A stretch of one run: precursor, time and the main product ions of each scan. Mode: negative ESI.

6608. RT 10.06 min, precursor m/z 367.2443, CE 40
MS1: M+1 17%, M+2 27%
peaks <- data.frame(peak_mz = c(301.788, 202.986, 309.066, 111.082),
  rel = c(999, 254, 209, 171))

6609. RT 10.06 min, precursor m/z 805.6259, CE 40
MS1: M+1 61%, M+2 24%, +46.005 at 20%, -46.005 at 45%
peaks <- data.frame(peak_mz = c(627.523, 759.626, 301.800, 71.542, 131.366, 116.401, 109.371, 104.785, 104.500, 117.562, 109.828),
  rel = c(999, 504, 447, 325, 297, 287, 276, 271, 268, 265, 261))

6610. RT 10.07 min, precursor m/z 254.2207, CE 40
peaks <- data.frame(peak_mz = c(254.220, 80.687, 114.395, 62.883, 63.546, 68.168, 130.230, 211.177, 73.832, 165.002, 66.194),
  rel = c(999, 78, 73, 72, 71, 70, 70, 69, 67, 64, 59))

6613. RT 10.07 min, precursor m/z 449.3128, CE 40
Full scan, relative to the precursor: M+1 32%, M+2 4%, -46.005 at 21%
peaks <- data.frame(peak_mz = c(301.791, 302.990, 239.956, 173.979),
  rel = c(999, 211, 184, 179))

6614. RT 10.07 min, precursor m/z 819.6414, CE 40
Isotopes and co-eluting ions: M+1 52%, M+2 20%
peaks <- data.frame(peak_mz = c(627.521, 759.618, 301.788, 423.302, 313.157, 250.077, 154.872, 301.172, 174.016, 223.961),
  rel = c(999, 461, 263, 104, 101, 95, 92, 91, 90, 86))

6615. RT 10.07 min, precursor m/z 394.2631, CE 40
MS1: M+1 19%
peaks <- data.frame(peak_mz = c(61.987, 59.013, 312.172, 309.174, 301.776, 190.220, 356.315, 51.004),
  rel = c(999, 255, 231, 213, 160, 149, 145, 124))

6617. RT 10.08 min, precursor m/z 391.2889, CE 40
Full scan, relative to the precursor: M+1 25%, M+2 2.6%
peaks <- data.frame(peak_mz = c(59.013),
  rel = c(999))

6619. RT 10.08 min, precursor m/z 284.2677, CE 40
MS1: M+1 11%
peaks <- data.frame(peak_mz = c(284.268, 61.987, 111.978, 114.935, 61.052, 64.015, 58.953),
  rel = c(999, 68, 41, 41, 39, 37, 36))

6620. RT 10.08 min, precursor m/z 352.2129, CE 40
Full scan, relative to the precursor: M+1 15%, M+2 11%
peaks <- data.frame(peak_mz = c(59.013, 61.987, 235.123, 193.159, 301.798, 266.218, 50.939, 57.088, 343.723),
  rel = c(999, 888, 681, 604, 600, 539, 528, 520, 494))

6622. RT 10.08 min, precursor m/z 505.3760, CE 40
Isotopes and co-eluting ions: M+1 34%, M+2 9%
peaks <- data.frame(peak_mz = c(59.013, 445.354, 301.799),
  rel = c(999, 71, 35))

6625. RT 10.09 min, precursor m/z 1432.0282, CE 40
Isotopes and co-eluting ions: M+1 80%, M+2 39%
peaks <- data.frame(peak_mz = c(1432.024, 152.995, 255.233, 281.248, 283.264, 673.477, 701.513, 301.795, 419.255, 417.237, 419.168, 176.062, 134.984, 531.315),
  rel = c(999, 596, 576, 556, 519, 365, 280, 153, 100, 79, 76, 66, 64, 62))

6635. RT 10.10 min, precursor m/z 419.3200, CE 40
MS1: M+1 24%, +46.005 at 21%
peaks <- data.frame(peak_mz = c(59.013, 255.233, 301.800, 413.421, 66.984),
  rel = c(999, 361, 322, 266, 201))

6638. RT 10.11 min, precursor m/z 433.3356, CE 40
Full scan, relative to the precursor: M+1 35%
peaks <- data.frame(peak_mz = c(59.013, 301.800, 351.254, 129.113, 72.945),
  rel = c(999, 162, 143, 90, 78))

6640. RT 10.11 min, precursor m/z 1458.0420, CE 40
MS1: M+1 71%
peaks <- data.frame(peak_mz = c(1458.038, 281.249, 152.995, 283.264, 701.513, 699.501, 417.240, 301.793, 419.255, 1217.912, 282.254, 255.234, 228.820, 157.801, 122.074, 277.714),
  rel = c(999, 803, 381, 372, 277, 241, 197, 82, 62, 57, 54, 53, 52, 51, 50, 45))

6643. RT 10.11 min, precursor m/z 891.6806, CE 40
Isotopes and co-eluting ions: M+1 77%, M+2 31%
peaks <- data.frame(peak_mz = c(301.805, 741.606, 699.559, 831.656, 544.668, 137.998),
  rel = c(999, 719, 679, 477, 251, 189))

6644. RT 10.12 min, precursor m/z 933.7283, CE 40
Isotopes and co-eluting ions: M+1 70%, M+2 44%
peaks <- data.frame(peak_mz = c(741.611, 301.778, 873.700, 784.196, 623.802, 130.042),
  rel = c(999, 436, 348, 251, 229, 205))

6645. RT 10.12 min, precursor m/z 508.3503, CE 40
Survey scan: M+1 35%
peaks <- data.frame(peak_mz = c(61.987, 59.013, 301.791, 154.143, 51.950, 110.845, 439.217, 122.936, 103.104, 187.099, 202.904),
  rel = c(999, 395, 356, 266, 249, 237, 225, 209, 199, 198, 197))

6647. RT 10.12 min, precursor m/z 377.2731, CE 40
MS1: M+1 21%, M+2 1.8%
peaks <- data.frame(peak_mz = c(301.775, 301.815, 116.015, 174.184, 61.987, 330.220),
  rel = c(999, 519, 311, 304, 293, 286))

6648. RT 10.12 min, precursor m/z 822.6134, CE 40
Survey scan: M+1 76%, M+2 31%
peaks <- data.frame(peak_mz = c(61.987, 301.789, 276.798, 776.344, 572.075, 82.976, 180.992, 374.046),
  rel = c(999, 84, 60, 51, 49, 47, 46, 46))

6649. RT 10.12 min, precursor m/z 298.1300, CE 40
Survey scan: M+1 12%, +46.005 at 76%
peaks <- data.frame(peak_mz = c(184.043, 60.974, 166.033, 282.780, 183.011),
  rel = c(999, 435, 186, 68, 68))

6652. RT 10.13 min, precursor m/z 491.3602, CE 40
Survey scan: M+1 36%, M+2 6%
peaks <- data.frame(peak_mz = c(301.789, 391.235, 481.901, 357.873, 363.375, 207.149, 134.171, 171.984, 140.111),
  rel = c(999, 621, 554, 532, 516, 509, 460, 458, 415))

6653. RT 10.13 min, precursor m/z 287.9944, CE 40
peaks <- data.frame(peak_mz = c(59.013, 227.974, 107.443, 147.754, 91.720, 58.601, 87.652, 144.747, 61.987, 93.644),
  rel = c(999, 107, 67, 53, 52, 50, 50, 49, 49, 48))

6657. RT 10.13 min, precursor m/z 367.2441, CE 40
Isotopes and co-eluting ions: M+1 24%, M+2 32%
peaks <- data.frame(peak_mz = c(301.788, 61.987, 112.862, 165.200),
  rel = c(999, 533, 506, 478))

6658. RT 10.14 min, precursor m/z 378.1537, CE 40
peaks <- data.frame(peak_mz = c(61.987, 378.156, 221.154, 301.804, 293.178, 236.105, 301.770, 255.309, 210.991, 185.873, 220.147, 172.881, 233.772, 70.028),
  rel = c(999, 525, 383, 333, 306, 272, 187, 175, 166, 166, 155, 146, 145, 132))

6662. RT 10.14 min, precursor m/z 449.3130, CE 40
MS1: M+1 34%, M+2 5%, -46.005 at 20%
peaks <- data.frame(peak_mz = c(301.778, 301.815, 215.536, 134.328, 103.691, 245.063, 74.350, 442.565, 167.785, 63.837),
  rel = c(999, 905, 717, 579, 515, 513, 502, 500, 473, 463))

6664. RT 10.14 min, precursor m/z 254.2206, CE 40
peaks <- data.frame(peak_mz = c(254.221, 95.843, 96.571, 57.796, 138.293),
  rel = c(999, 70, 68, 66, 61))

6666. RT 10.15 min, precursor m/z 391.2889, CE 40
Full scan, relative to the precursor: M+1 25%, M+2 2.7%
peaks <- data.frame(peak_mz = c(59.013, 301.779),
  rel = c(999, 29))

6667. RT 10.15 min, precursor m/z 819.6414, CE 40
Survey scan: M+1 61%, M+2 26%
peaks <- data.frame(peak_mz = c(627.521, 759.623, 59.013, 301.805, 742.956, 301.771, 348.268, 173.094),
  rel = c(999, 432, 299, 155, 91, 90, 78, 75))

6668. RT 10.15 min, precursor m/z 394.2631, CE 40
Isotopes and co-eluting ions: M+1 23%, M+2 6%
peaks <- data.frame(peak_mz = c(61.987, 301.777, 59.013, 301.820, 161.108),
  rel = c(999, 623, 416, 345, 181))

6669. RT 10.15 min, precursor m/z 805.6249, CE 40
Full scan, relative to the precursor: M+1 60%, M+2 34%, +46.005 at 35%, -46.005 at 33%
peaks <- data.frame(peak_mz = c(627.519, 759.618, 782.115, 494.464, 594.279, 338.165, 301.779, 448.524, 516.112, 144.873, 569.994, 322.258),
  rel = c(999, 462, 247, 224, 217, 208, 206, 198, 196, 191, 189, 188))

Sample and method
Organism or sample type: Homo sapiens; Rickettsia parkeri
Mass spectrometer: Thermo Q Exactive HF hybrid Orbitrap
Preparation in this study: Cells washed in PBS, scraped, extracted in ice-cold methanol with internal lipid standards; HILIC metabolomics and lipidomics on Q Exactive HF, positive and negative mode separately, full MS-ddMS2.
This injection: strain: A549; time: 4 days; treatment: Rickettsia parkeri infection; material: A549 cells
Dataset: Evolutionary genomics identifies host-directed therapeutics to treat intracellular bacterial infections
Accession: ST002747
